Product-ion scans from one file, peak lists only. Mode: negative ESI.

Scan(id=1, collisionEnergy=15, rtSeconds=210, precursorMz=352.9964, productMz=[188.9864,180.9594,288.9808,272.9857,285.1096,210.9678,317.0754,273.9136,189.0280], relInt=[100,32,24,6,4,4,4,3,2])

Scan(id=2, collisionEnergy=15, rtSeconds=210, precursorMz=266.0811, productMz=[266.0802,198.0773,220.0065,146.0246,198.9778,250.9827,147.0325,220.9657,79.9570,204.0084,263.9972,208.0648], relInt=[100,2,1,1,1,1,1,1,1,1,1,1])

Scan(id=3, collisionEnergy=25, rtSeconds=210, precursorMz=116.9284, productMz=[116.9282,99.9256,73.0292,59.0135,100.9257], relInt=[100,31,9,2,1])

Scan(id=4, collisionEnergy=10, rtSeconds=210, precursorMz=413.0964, productMz=[413.0949,300.9638,367.0587,188.9863,227.9972,197.0679,344.9457,167.0211,395.0293,299.9272,334.0001,276.9947,308.9567,191.0195], relInt=[100,7,5,4,3,2,1,1,1,1,1,1,1,1])

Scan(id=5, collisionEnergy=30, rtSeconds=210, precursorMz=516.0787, productMz=[96.9590,226.0348,128.0342,400.0987,155.0451,111.0076,418.1106,173.0557,396.7871,285.0723,227.0384,243.0615], relInt=[100,28,13,11,4,4,3,3,3,2,2,2])

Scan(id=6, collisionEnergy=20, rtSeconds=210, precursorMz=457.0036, productMz=[227.9973,376.9844,188.9862,280.0594,229.0011], relInt=[100,12,4,2,2])

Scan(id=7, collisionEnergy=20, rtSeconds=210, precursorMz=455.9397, productMz=[375.9811,455.9380,188.9863,227.9973,243.9921,283.9551,347.9168,280.0593,229.9918], relInt=[100,60,23,19,6,6,5,4,3])

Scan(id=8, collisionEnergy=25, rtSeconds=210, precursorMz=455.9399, productMz=[375.9812,188.9863,227.9973,455.9380,283.9549,243.9923,347.9171,280.0596,267.9599,294.0087,229.9920], relInt=[100,15,14,12,9,4,4,3,3,2,2])

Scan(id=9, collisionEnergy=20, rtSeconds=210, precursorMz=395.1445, productMz=[197.0679,227.9972,327.0260], relInt=[100,3,3])

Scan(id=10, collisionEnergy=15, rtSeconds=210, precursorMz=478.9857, productMz=[227.9974,478.9841], relInt=[100,62])

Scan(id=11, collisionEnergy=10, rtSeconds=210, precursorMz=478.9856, productMz=[478.9839,227.9973], relInt=[100,22])

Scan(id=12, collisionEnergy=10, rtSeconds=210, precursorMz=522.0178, productMz=[424.0487,425.0516,96.9593,522.0157], relInt=[100,13,8,3])

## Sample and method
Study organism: Homo sapiens
Project: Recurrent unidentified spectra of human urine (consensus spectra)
